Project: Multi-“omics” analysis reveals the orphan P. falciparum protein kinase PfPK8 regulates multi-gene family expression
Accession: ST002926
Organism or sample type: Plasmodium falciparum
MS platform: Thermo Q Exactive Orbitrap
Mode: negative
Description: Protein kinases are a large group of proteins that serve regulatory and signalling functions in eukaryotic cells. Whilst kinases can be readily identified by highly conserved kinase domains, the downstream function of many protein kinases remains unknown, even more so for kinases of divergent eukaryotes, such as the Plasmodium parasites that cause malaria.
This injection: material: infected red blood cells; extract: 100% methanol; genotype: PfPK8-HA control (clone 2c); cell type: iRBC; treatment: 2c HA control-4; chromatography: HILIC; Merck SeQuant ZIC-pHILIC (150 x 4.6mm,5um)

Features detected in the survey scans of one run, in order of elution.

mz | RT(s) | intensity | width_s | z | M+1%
332.110 | 765 | 1.0e5 | 12 | - | -
407.225 | 765 | 9.0e4 | 13 | - | -
377.114 | 765 | 8.9e4 | 13 | - | -
130.051 | 765 | 6.3e4 | 21 | - | -
162.054 | 766 | 6.1e4 | 6 | - | -
193.051 | 766 | 5.7e4 | 43 | - | -
185.105 | 766 | 5.5e4 | 12 | - | -
112.977 | 767 | 4.2e5 | 8 | - | -
94.980 | 767 | 4.1e5 | 86 | - | -
383.074 | 767 | 1.6e5 | 10 | 1 | 20
325.075 | 767 | 5.3e4 | 8 | - | -
118.952 | 767 | 4.8e4 | 10 | - | -
112.994 | 768 | 3.9e5 | 10 | - | -
112.999 | 768 | 1.0e5 | 5 | - | -
216.043 | 768 | 9.1e4 | 11 | - | -
143.035 | 768 | 5.3e4 | 52 | - | -
185.082 | 768 | 5.3e4 | 56 | - | -
487.381 | 768 | 5.3e4 | 12 | - | -
771.433 | 768 | 4.5e4 | 7 | - | -
490.306 | 769 | 4.2e5 | 54 | - | -
117.056 | 769 | 5.2e4 | 44 | - | -
202.083 | 770 | 9.0e4 | 19 | - | -
269.212 | 770 | 5.0e4 | 17 | - | -
112.993 | 770 | 3.7e5 | 3 | - | -
254.000 | 770 | 1.1e5 | 10 | - | -
263.070 | 770 | 8.0e4 | 14 | - | -
158.046 | 770 | 5.8e4 | 15 | - | -
434.095 | 770 | 5.0e4 | 9 | - | -
295.984 | 770 | 4.6e4 | 7 | - | -
408.203 | 770 | 4.5e4 | 10 | - | -
238.025 | 771 | 3.3e5 | 8 | 1 | 14
290.088 | 771 | 2.5e5 | 14 | 1 | 11
347.101 | 771 | 8.5e4 | 21 | - | -
260.007 | 771 | 6.0e4 | 8 | - | -
233.031 | 771 | 5.2e4 | 12 | - | -
255.996 | 771 | 4.9e4 | 11 | - | -
449.113 | 771 | 4.6e4 | 8 | - | -
176.056 | 773 | 3.3e5 | 19 | - | -
269.249 | 773 | 5.6e4 | 70 | - | -
441.081 | 773 | 5.0e4 | 7 | - | -
